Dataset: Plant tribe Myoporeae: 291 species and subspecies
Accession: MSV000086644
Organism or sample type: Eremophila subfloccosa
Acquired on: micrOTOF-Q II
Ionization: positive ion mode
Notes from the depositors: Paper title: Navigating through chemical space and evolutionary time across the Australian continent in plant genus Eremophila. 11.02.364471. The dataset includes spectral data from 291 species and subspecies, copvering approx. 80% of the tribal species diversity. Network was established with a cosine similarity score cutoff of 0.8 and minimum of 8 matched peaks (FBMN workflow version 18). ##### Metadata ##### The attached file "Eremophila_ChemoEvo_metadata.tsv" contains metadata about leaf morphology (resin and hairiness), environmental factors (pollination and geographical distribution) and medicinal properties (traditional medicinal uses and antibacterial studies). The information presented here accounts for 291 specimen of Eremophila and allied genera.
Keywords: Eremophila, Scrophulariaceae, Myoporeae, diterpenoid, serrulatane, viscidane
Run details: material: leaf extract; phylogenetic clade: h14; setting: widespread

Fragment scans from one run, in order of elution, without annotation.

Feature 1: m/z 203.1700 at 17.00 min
> 67.0534 20
> 77.0375 12
> 79.0538 18
> 81.0698 46
> 91.0546 28
> 93.0701 39
> 95.0848 54
> 105.0695 100
> 107.0854 29
> 109.1009 23
> 119.0854 61
> 121.1012 47
> 133.1013 39
> 147.1163 46

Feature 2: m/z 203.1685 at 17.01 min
> 69.0686 20
> 79.0529 21
> 81.0695 46
> 91.0552 32
> 93.0691 48
> 95.0850 50
> 105.0688 100
> 107.0853 44
> 109.1016 21
> 119.0859 73
> 121.0990 51
> 133.0990 42
> 147.1176 58
> 161.1320 20

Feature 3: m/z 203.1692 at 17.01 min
> 67.0534 24
> 79.0532 23
> 81.0685 51
> 91.0544 33
> 93.0700 43
> 95.0850 48
> 105.0693 100
> 107.0854 34
> 109.1003 24
> 119.0853 66
> 121.1011 38
> 133.1008 45
> 147.1159 57
> 161.1315 19

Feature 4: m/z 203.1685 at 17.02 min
> 67.0544 20
> 79.0529 18
> 81.0687 41
> 91.0536 37
> 93.0694 46
> 95.0853 49
> 105.0690 100
> 107.0853 25
> 109.1006 25
> 119.0846 65
> 121.0999 48
> 133.1007 31
> 147.1166 53
> 161.1330 17

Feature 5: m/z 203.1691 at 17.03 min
> 67.0530 30
> 79.0528 20
> 81.0695 45
> 91.0534 38
> 93.0686 55
> 95.0850 53
> 105.0700 100
> 107.0858 40
> 109.1007 33
> 119.0850 65
> 121.1008 49
> 133.1015 37
> 147.1157 53
> 161.1319 15

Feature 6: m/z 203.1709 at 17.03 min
> 67.0541 27
> 79.0530 31
> 81.0692 51
> 91.0543 45
> 93.0698 55
> 95.0844 59
> 105.0691 100
> 107.0853 50
> 109.1009 36
> 119.0846 93
> 121.1012 40
> 133.1005 37
> 147.1171 52
> 161.1323 23

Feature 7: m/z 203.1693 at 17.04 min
> 67.0539 23
> 79.0537 25
> 81.0691 58
> 91.0539 51
> 93.0686 47
> 95.0849 65
> 105.0710 100
> 107.0850 49
> 109.1012 37
> 119.0854 72
> 121.1012 41
> 133.1008 36
> 147.1160 56
> 161.1337 22

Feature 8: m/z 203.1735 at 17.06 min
> 67.0534 32
> 69.0686 21
> 79.0555 18
> 81.0683 57
> 91.0544 41
> 93.0691 58
> 95.0853 62
> 105.0695 100
> 107.0862 44
> 109.1016 33
> 119.0851 71
> 121.1007 44
> 133.1012 40
> 147.1164 56

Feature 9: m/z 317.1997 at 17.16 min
> 133.0649 17
> 147.0797 18
> 161.0960 57
> 172.1129 8
> 175.1113 9
> 177.0526 10
> 178.0955 6
> 187.0782 25
> 191.0719 31
> 192.0736 11
> 205.0848 100
> 206.0900 7
> 219.0980 10
> 288.2389 7

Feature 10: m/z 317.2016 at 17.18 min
> 133.0658 15
> 147.0817 26
> 161.0969 73
> 162.0994 9
> 171.0913 9
> 173.0581 21
> 175.1103 8
> 177.0527 13
> 187.0761 38
> 191.0709 49
> 192.0716 8
> 205.0856 100
> 206.0895 9
> 219.1025 20

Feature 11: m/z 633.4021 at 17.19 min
> 161.0966 3
> 191.0684 14
> 192.0705 3
> 205.0858 100
> 206.0905 15
> 219.0971 22
> 220.1043 4
> 229.1915 3
> 233.1119 4
> 271.2051 6
> 299.2004 11
> 300.1955 4
> 317.2097 46
> 318.2093 11

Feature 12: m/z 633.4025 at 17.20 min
> 161.0948 3
> 191.0688 18
> 192.0687 3
> 205.0851 100
> 206.0882 13
> 215.1497 3
> 219.1001 21
> 229.1576 5
> 271.2063 5
> 299.1992 24
> 300.2013 3
> 317.2111 46
> 318.2163 12
> 319.2169 3

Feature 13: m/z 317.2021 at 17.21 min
> 107.0474 8
> 133.0638 24
> 147.0791 32
> 161.0950 94
> 162.0984 16
> 173.0594 10
> 177.0538 21
> 187.0753 49
> 188.0745 9
> 191.0683 57
> 201.0875 9
> 205.0851 100
> 206.0869 17
> 219.1012 24

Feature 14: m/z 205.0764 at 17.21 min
> 69.0698 14
> 79.0522 28
> 81.0687 61
> 91.0521 22
> 93.0693 89
> 95.0845 23
> 105.0678 26
> 107.0845 23
> 109.1020 15
> 119.0824 13
> 121.1009 100
> 159.0777 13
> 161.0963 17
> 187.0760 14

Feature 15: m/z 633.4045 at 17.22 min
> 161.0934 3
> 191.0695 18
> 192.0737 3
> 205.0857 100
> 206.0878 11
> 219.1000 17
> 220.1022 2
> 229.1580 4
> 271.2029 3
> 299.1989 18
> 300.2086 4
> 317.2088 43
> 318.2142 11
> 597.4019 2

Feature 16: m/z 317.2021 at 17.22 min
> 133.0643 21
> 147.0807 24
> 161.0959 96
> 162.0984 12
> 173.0616 12
> 175.1110 8
> 177.0546 13
> 187.0743 48
> 188.0772 8
> 191.0692 45
> 192.0722 9
> 205.0849 100
> 206.0862 13
> 219.0996 17

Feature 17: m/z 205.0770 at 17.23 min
> 69.0676 20
> 79.0535 24
> 81.0691 56
> 91.0537 48
> 93.0694 94
> 95.0864 25
> 105.0692 41
> 107.0484 37
> 107.0857 35
> 121.1009 100
> 146.0716 29
> 149.1304 27
> 161.0954 21
> 187.0756 35

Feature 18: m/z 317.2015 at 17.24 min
> 133.0667 15
> 147.0803 31
> 161.0962 89
> 162.0981 13
> 173.0588 16
> 177.0537 18
> 187.0737 47
> 188.0766 8
> 191.0702 43
> 192.0726 6
> 201.0897 7
> 205.0854 100
> 206.0889 13
> 219.0999 21

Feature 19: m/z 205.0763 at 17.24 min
> 79.0536 29
> 81.0696 55
> 91.0530 61
> 93.0693 92
> 95.0831 21
> 105.0696 50
> 107.0494 34
> 107.0839 32
> 121.0998 100
> 132.0540 20
> 146.0718 36
> 149.1301 18
> 159.0831 22
> 187.0722 30

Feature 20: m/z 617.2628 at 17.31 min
> 182.0739 44
> 421.0883 100
> 422.0893 43
> 599.2582 59

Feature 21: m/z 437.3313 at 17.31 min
> 107.0851 7
> 109.0601 8
> 109.1008 35
> 121.1007 9
> 131.0915 9
> 137.0946 58
> 138.1001 9
> 161.1313 9
> 163.1075 14
> 191.1824 12
> 201.1617 100
> 202.1656 19
> 219.1740 79
> 220.1758 20

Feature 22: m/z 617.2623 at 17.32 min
> 395.3273 21
> 421.0858 100
> 421.1440 28
> 549.0398 20
> 602.4102 23

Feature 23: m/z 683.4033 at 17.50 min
> 205.0858 10
> 207.0589 6
> 221.0786 14
> 259.1277 12
> 273.1502 13
> 313.1782 7
> 315.1956 66
> 316.1990 7
> 333.2036 100
> 334.2056 21
> 335.2483 6
> 351.1927 6
> 665.4013 37
> 666.4099 16

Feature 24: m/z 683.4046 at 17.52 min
> 205.0893 16
> 215.1467 7
> 221.0821 29
> 259.1323 10
> 313.1754 15
> 315.1944 100
> 316.1952 25
> 317.2159 8
> 331.1925 12
> 333.2045 85
> 334.2089 15
> 629.3742 8
> 665.3945 36
> 666.3992 17

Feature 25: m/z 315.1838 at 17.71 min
> 67.0541 17
> 81.0684 6
> 109.1018 100
> 110.1073 7
> 161.0939 10
> 187.0753 6
> 189.0961 11
> 203.0919 4
> 205.0835 9
> 207.1078 10
> 215.1368 4
> 229.1543 5
> 231.0994 8
> 245.1255 4

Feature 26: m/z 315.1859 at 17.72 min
> 67.0556 25
> 69.0658 4
> 81.0693 8
> 109.1008 100
> 110.1040 9
> 136.1178 3
> 145.1115 3
> 147.0769 4
> 161.0953 7
> 189.0911 10
> 207.1006 13
> 231.0975 12
> 232.0996 10
> 245.1103 5

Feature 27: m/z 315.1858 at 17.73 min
> 67.0533 16
> 69.0675 7
> 81.0683 9
> 107.0960 5
> 109.1008 100
> 110.1021 8
> 161.0919 4
> 189.0889 4
> 205.0904 4
> 207.1004 12
> 208.1013 3
> 231.0982 8
> 232.1055 5
> 315.1899 7

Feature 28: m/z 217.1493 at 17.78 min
> 79.0530 7
> 81.0707 11
> 105.0716 16
> 107.0850 9
> 117.0667 8
> 121.0631 8
> 133.0997 17
> 135.0809 20
> 146.0724 19
> 147.0804 12
> 161.0973 100
> 162.0983 29
> 174.1042 8
> 175.1109 31

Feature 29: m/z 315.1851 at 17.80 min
> 67.0533 23
> 68.0549 2
> 69.0680 2
> 81.0679 9
> 109.1011 100
> 110.1036 8
> 143.0825 3
> 161.0950 5
> 187.0717 3
> 189.0926 8
> 207.1019 17
> 208.1073 2
> 231.0931 7
> 245.1126 3

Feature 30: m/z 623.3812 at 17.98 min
> 85.0595 7
> 315.1963 10
> 316.2088 6
> 365.1285 8
> 367.1372 5
> 477.2740 8
> 481.2494 5
> 494.2542 9
> 495.2748 100
> 496.2761 32
> 497.2776 10
> 587.3725 7
> 605.3817 11
> 605.4426 7

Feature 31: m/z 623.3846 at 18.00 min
> 99.0810 5
> 315.1974 8
> 459.2633 4
> 494.2649 11
> 494.3315 4
> 495.2747 100
> 495.4729 5
> 496.2705 32
> 577.3887 6
> 605.2643 5
> 605.3854 7
> 606.3962 5
> 621.4110 5
> 623.3835 36

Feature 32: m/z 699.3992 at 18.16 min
> 205.0834 14
> 221.0770 10
> 273.1519 30
> 285.1848 26
> 291.1556 17
> 313.1784 100
> 314.1835 19
> 315.1900 13
> 331.1864 57
> 332.1824 16
> 333.2042 31
> 349.2095 13
> 351.2178 10
> 681.4275 11

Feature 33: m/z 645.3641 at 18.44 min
> 123.1216 8
> 289.1458 8
> 297.1076 5
> 313.1793 21
> 314.1942 7
> 331.1887 15
> 571.3085 6
> 609.3488 82
> 609.5107 5
> 610.3630 35
> 611.3586 7
> 627.3637 100
> 628.3707 38
> 629.3789 6

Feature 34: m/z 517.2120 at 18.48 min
> 205.1545 5
> 215.1355 5
> 217.1587 28
> 218.1518 4
> 249.1449 5
> 313.0693 100
> 314.0791 18
> 315.0754 6
> 442.3203 4
> 458.0734 5
> 517.2166 27

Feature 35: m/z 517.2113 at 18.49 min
> 205.1536 8
> 206.1634 2
> 217.1631 18
> 218.1595 6
> 312.1774 2
> 313.0701 100
> 314.0737 16
> 315.0772 3

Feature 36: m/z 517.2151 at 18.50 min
> 205.1605 7
> 215.1478 2
> 217.1580 22
> 218.1601 5
> 264.0563 2
> 313.0702 100
> 314.0717 22
> 314.2104 1
> 315.0689 3
> 517.2184 35

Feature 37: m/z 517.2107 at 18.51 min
> 71.0845 1
> 205.1538 8
> 215.1471 1
> 217.1589 13
> 218.1588 4
> 313.0685 100
> 314.0748 15
> 315.0829 2

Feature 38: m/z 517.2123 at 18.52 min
> 205.1611 6
> 206.1558 1
> 217.1590 18
> 218.1616 4
> 298.0657 1
> 313.0712 100
> 313.2325 1
> 314.0753 15
> 315.0786 3

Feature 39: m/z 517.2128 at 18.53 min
> 205.1574 5
> 206.1572 1
> 217.1579 20
> 218.1595 3
> 313.0689 100
> 314.0711 15
> 315.0842 2
> 517.2189 32

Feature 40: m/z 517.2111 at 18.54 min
> 205.1587 9
> 206.1604 2
> 217.1596 19
> 218.1566 3
> 219.1540 1
> 298.0649 1
> 313.0689 100
> 313.2260 1
> 314.0729 19
> 315.0765 3

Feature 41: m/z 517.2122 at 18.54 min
> 205.1577 5
> 206.1603 2
> 206.1882 1
> 215.1370 1
> 217.1575 18
> 218.1650 5
> 313.0694 100
> 314.0738 16
> 315.0696 2
> 517.2195 33

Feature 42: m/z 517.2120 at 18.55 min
> 205.0800 1
> 205.1594 6
> 206.1565 2
> 217.1590 22
> 218.1593 4
> 313.0699 100
> 313.2079 2
> 314.0746 16
> 315.0675 2
> 317.2216 1

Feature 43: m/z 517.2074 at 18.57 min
> 139.1074 1
> 147.0823 1
> 205.0791 2
> 205.1583 5
> 206.1672 2
> 217.1558 18
> 218.1671 5
> 313.0684 100
> 314.0752 16
> 315.0567 1
> 397.8324 1

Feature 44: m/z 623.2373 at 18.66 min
> 227.2403 5
> 289.1368 7
> 299.2232 5
> 545.2346 5
> 573.2190 7
> 587.3487 5
> 605.2490 29
> 605.3451 11
> 606.2563 16
> 607.2373 8
> 623.2430 100

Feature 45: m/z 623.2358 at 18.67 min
> 289.1467 4
> 299.1938 5
> 330.1848 5
> 527.2238 4
> 545.2363 5
> 573.2136 5
> 587.3468 4
> 605.2385 23
> 605.3314 13
> 606.2298 11
> 606.3353 6
> 623.2447 100

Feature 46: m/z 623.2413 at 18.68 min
> 133.1227 14
> 315.1749 5
> 545.2044 5
> 573.2323 6
> 587.2915 5
> 595.2810 6
> 605.2345 36
> 605.3342 14
> 606.2349 17
> 606.4716 5
> 607.2492 9
> 623.2438 100

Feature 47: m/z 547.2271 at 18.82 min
> 215.1424 42
> 216.1489 5
> 231.1433 5
> 251.1412 7
> 327.0868 100
> 328.0972 29
> 329.0837 5
> 547.2318 24

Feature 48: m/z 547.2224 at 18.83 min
> 215.1407 42
> 216.1437 8
> 327.0868 100
> 328.0887 18
> 343.0776 7
> 528.3040 5
> 547.2241 29

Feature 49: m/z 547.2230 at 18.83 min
> 215.1438 25
> 216.1434 4
> 327.0833 100
> 328.0903 22
> 329.0926 3
> 343.0860 5
> 509.5678 4
> 545.2465 5
> 547.2297 26

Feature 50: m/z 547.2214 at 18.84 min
> 193.1254 6
> 215.1409 34
> 216.1447 5
> 327.0844 100
> 328.0890 29
> 343.0821 8
> 530.2982 5

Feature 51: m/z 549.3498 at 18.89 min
> 193.1259 5
> 205.1761 4
> 215.1425 100
> 215.2295 4
> 216.1437 24
> 217.1527 4
> 299.1990 4
> 300.1811 4
> 327.0906 12
> 328.0764 6
> 343.0897 4
> 344.1153 4
> 513.3669 5
> 547.2233 4

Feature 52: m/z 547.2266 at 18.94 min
> 119.0862 6
> 155.1156 7
> 205.0831 5
> 205.1604 6
> 215.1432 60
> 216.1402 6
> 217.1596 14
> 327.0840 16
> 343.0792 100
> 344.0807 16
> 489.2892 5
> 547.2307 42

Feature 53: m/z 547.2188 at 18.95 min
> 111.0786 4
> 205.1568 10
> 215.1419 47
> 216.1467 6
> 217.1564 28
> 218.1668 4
> 327.0838 15
> 328.1323 5
> 343.0793 100
> 344.0847 14
> 345.1025 5

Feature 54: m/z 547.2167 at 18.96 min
> 145.0978 3
> 205.0825 3
> 205.1573 7
> 215.1429 34
> 216.1420 4
> 217.1600 21
> 231.1432 3
> 327.0828 7
> 343.0808 100
> 344.0861 21
> 345.0702 3
> 468.5712 3

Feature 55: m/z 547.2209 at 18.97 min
> 205.1626 6
> 215.1405 18
> 217.1570 18
> 218.1631 3
> 239.1479 3
> 275.2261 2
> 327.0917 3
> 343.0793 100
> 344.0822 23
> 345.0891 3
> 397.2792 2

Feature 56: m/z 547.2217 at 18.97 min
> 205.1570 4
> 206.1576 2
> 215.1395 9
> 217.1587 14
> 218.1631 3
> 297.1709 2
> 327.0841 4
> 328.0929 2
> 343.0803 100
> 344.0863 17
> 345.0797 2
> 355.3593 2
> 372.2292 2
> 547.2289 43

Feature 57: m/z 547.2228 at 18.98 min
> 205.1598 4
> 206.1652 1
> 213.1651 2
> 215.1432 9
> 217.1594 14
> 218.1642 2
> 219.1976 1
> 328.0864 1
> 343.0807 100
> 344.0813 18
> 345.0880 3
> 378.4532 1
> 547.2287 38

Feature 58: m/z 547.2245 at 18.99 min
> 205.1563 8
> 206.1574 2
> 215.1456 3
> 217.1554 22
> 218.1592 3
> 313.1833 1
> 327.0775 1
> 343.0799 100
> 344.0809 17
> 345.0870 3

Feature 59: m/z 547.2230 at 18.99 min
> 205.1570 6
> 206.1634 2
> 215.1414 6
> 217.1599 20
> 218.1630 5
> 327.1311 1
> 331.0887 1
> 343.0795 100
> 344.0828 18
> 345.0884 3
> 531.3271 1

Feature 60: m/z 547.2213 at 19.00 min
> 205.1599 9
> 206.1618 2
> 215.1418 3
> 217.1575 16
> 218.1670 3
> 327.0793 2
> 342.8623 1
> 343.0800 100
> 344.0824 15
> 345.0853 3

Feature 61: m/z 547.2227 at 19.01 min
> 161.1443 1
> 205.1599 5
> 215.1411 5
> 215.1822 2
> 216.1490 2
> 217.1581 19
> 218.1623 3
> 327.0948 1
> 343.0790 100
> 344.0842 13
> 345.0852 4
> 547.2305 34

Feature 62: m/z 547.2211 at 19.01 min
> 159.0812 1
> 205.1580 8
> 206.1703 1
> 215.1430 6
> 216.1426 1
> 217.1586 19
> 218.1582 4
> 218.1916 2
> 331.0901 2
> 342.3918 1
> 343.0793 100
> 343.2377 1
> 344.0833 24
> 345.0926 2

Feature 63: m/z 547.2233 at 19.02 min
> 205.1613 7
> 206.1611 1
> 213.1256 1
> 215.1371 3
> 217.1580 25
> 218.1603 2
> 315.2048 1
> 327.0759 1
> 331.0779 1
> 343.0794 100
> 344.0811 20
> 345.0856 2
> 529.3469 1
> 547.2249 40

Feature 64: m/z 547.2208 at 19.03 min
> 205.1533 6
> 215.1400 3
> 217.1639 12
> 218.1639 3
> 276.8682 1
> 316.8729 1
> 343.0784 100
> 344.0853 14
> 345.0878 2
> 529.3088 2
> 530.4636 1

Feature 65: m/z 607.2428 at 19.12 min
> 71.0468 40
> 119.0948 52
> 131.0795 42
> 153.0972 46
> 299.2038 48
> 548.2272 43
> 555.3320 40
> 605.3453 100

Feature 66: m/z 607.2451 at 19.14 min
> 129.1029 3
> 243.1270 3
> 317.2297 3
> 339.1429 2
> 369.2768 2
> 547.2216 4
> 548.2385 2
> 579.2676 3
> 579.3400 2
> 580.2682 2
> 605.3492 5
> 607.2526 100

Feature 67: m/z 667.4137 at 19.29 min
> 205.0909 20
> 259.1289 13
> 271.2069 9
> 315.1941 100
> 316.2003 27
> 317.2115 37
> 318.2183 9
> 333.2048 73
> 334.2044 21
> 334.2546 8
> 335.2188 12
> 336.2285 9
> 521.2711 9
> 665.4109 7

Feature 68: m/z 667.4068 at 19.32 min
> 191.0661 14
> 205.0904 33
> 259.1277 16
> 271.1859 7
> 315.1935 100
> 316.1975 20
> 317.2074 40
> 333.2057 57
> 334.2092 14
> 335.2192 10
> 521.2532 15
> 521.3345 6
> 633.3408 10
> 633.3950 9

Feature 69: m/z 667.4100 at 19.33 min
> 205.0871 28
> 259.1331 9
> 259.1824 7
> 271.2036 10
> 315.1960 100
> 316.1975 22
> 317.2112 29
> 318.2553 7
> 333.2047 67
> 334.2086 17
> 335.2174 15
> 503.2303 7
> 521.2458 20
> 523.2918 8

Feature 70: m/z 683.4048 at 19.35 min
> 191.0697 8
> 205.0885 6
> 215.1269 9
> 221.0796 7
> 245.1084 5
> 259.1336 7
> 271.2011 6
> 315.1960 100
> 316.1991 12
> 333.2049 64
> 334.2105 21
> 665.4045 35
> 666.4041 20

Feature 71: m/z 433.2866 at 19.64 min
> 71.0820 7
> 99.0786 23
> 191.0667 32
> 205.0856 100
> 206.0947 16
> 207.0854 7
> 215.1664 5
> 219.0990 8
> 229.1636 11
> 299.1996 12
> 303.2132 5
> 317.2126 9

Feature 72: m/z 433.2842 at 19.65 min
> 71.0847 5
> 99.0790 15
> 161.0953 9
> 177.0567 9
> 191.0644 18
> 205.0867 100
> 206.0981 15
> 219.0985 8
> 229.1536 4
> 257.1917 4
> 299.2002 8
> 317.2078 15
> 317.2722 6
> 318.2216 5

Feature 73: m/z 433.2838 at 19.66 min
> 71.0839 12
> 99.0778 27
> 117.0880 4
> 161.1066 6
> 187.0676 7
> 191.0693 22
> 205.0838 100
> 206.0859 9
> 219.1001 14
> 257.1846 5
> 257.2204 6
> 299.1934 13
> 317.2083 16
> 318.2086 4

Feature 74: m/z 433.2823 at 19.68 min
> 71.0845 20
> 99.0798 19
> 161.0967 6
> 187.0677 5
> 187.1024 5
> 191.0688 12
> 205.0861 100
> 206.0882 13
> 219.1063 9
> 229.1676 7
> 243.1716 5
> 299.1997 9
> 317.2147 8
> 358.9090 5

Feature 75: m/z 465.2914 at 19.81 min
> 95.0927 4
> 159.0787 4
> 215.1405 100
> 215.2630 5
> 216.1437 15
> 263.1533 5
> 447.2906 17
> 448.2911 6

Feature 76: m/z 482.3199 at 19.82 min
> 193.1138 6
> 215.1422 100
> 216.1436 20
> 255.1747 7
> 447.2875 44
> 448.2960 19
> 465.2935 13
> 466.2934 7

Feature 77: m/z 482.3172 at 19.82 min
> 179.1276 3
> 213.1262 3
> 213.1692 4
> 215.1422 100
> 216.1482 14
> 217.1562 5
> 263.1630 3
> 447.2889 34
> 448.2920 9
> 449.2970 3
> 465.2956 9
> 465.4162 2
> 466.2993 3

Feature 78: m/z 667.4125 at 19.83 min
> 190.1804 5
> 191.1270 6
> 205.0873 21
> 259.1612 7
> 315.1928 100
> 316.1946 32
> 317.2112 21
> 318.2209 8
> 333.2079 58
> 334.1978 14
> 335.2171 12
> 336.2394 7

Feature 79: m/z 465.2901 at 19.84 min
> 149.1332 1
> 214.1338 1
> 215.1439 100
> 216.1467 16
> 245.1450 2
> 245.2475 1
> 255.1719 3
> 263.1617 4
> 269.2353 1
> 391.2129 2
> 447.2926 11
> 448.2881 6
> 449.2904 3
> 449.3637 2

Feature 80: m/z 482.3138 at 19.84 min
> 215.1430 100
> 216.1464 21
> 217.1536 3
> 247.1141 2
> 247.1651 3
> 263.1666 2
> 294.1459 2
> 447.2876 41
> 448.2912 15
> 449.2738 2
> 449.3270 3
> 465.2972 14
> 466.3056 9

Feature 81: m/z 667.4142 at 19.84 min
> 191.0695 5
> 191.1012 9
> 205.0856 22
> 206.0925 6
> 219.1071 5
> 271.2075 7
> 315.1949 100
> 316.2073 22
> 317.2154 28
> 318.2125 16
> 333.2068 56
> 334.2050 17
> 335.2202 12
> 336.2292 10

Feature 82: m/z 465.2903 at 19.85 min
> 159.0800 1
> 215.0259 1
> 215.1421 100
> 216.1461 18
> 255.1755 2
> 263.1635 3
> 447.2886 15
> 447.4622 1
> 448.2863 7
> 449.2964 1

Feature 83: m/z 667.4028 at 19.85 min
> 191.0668 16
> 205.0840 19
> 219.1044 6
> 259.1310 12
> 271.1937 5
> 315.1936 100
> 316.2039 15
> 317.2088 39
> 318.2138 13
> 333.2039 47
> 334.2247 5
> 335.2280 17
> 335.2762 7
> 336.2485 6

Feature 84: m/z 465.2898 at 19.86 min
> 213.1276 1
> 215.1429 100
> 216.1456 16
> 255.1721 2
> 263.1655 1
> 447.2920 12
> 448.2849 4

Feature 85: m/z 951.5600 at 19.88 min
> 119.1292 4
> 487.2817 100
> 487.4093 12
> 487.4851 4
> 488.2822 34
> 489.3020 9

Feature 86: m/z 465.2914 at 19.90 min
> 159.0767 2
> 215.1421 100
> 216.1479 17
> 217.1596 2
> 255.1710 2
> 263.1641 2
> 429.2751 2
> 447.2897 14
> 448.2882 6
> 449.2997 1
> 465.2930 1

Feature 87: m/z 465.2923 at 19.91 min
> 159.0760 2
> 213.1315 1
> 215.1422 100
> 216.1472 14
> 217.1499 2
> 255.1699 1
> 263.1660 2
> 391.2224 2
> 447.2878 16
> 448.2906 5
> 465.2941 1

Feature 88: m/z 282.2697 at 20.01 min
> 69.0696 100
> 71.0837 32
> 81.0689 27
> 83.0850 97
> 85.1017 21
> 95.0853 41
> 97.0658 21
> 97.0997 62
> 100.0745 32
> 107.0847 22
> 109.0996 22
> 111.1188 23
> 114.0907 28
> 121.1031 21

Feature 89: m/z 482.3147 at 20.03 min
> 135.1108 3
> 213.1310 5
> 215.1432 46
> 216.1452 6
> 247.1640 4
> 255.1884 3
> 263.1625 10
> 391.2298 6
> 392.2332 4
> 447.2876 100
> 447.4497 4
> 448.2957 35
> 449.3056 6
> 465.3028 5

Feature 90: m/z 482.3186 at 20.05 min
> 213.1480 3
> 215.1413 36
> 216.1507 6
> 255.1743 3
> 263.1649 4
> 391.2220 3
> 391.2603 4
> 405.2335 2
> 445.2783 2
> 447.2882 100
> 448.1224 2
> 448.2895 34
> 449.2899 3
> 465.2898 3

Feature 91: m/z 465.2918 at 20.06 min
> 199.1089 4
> 213.1278 16
> 215.1422 100
> 216.1470 18
> 245.1571 5
> 247.1729 5
> 255.1732 7
> 263.1635 9
> 391.2221 13
> 392.2283 5
> 405.2429 7
> 447.2867 93
> 448.2901 39
> 449.2993 9
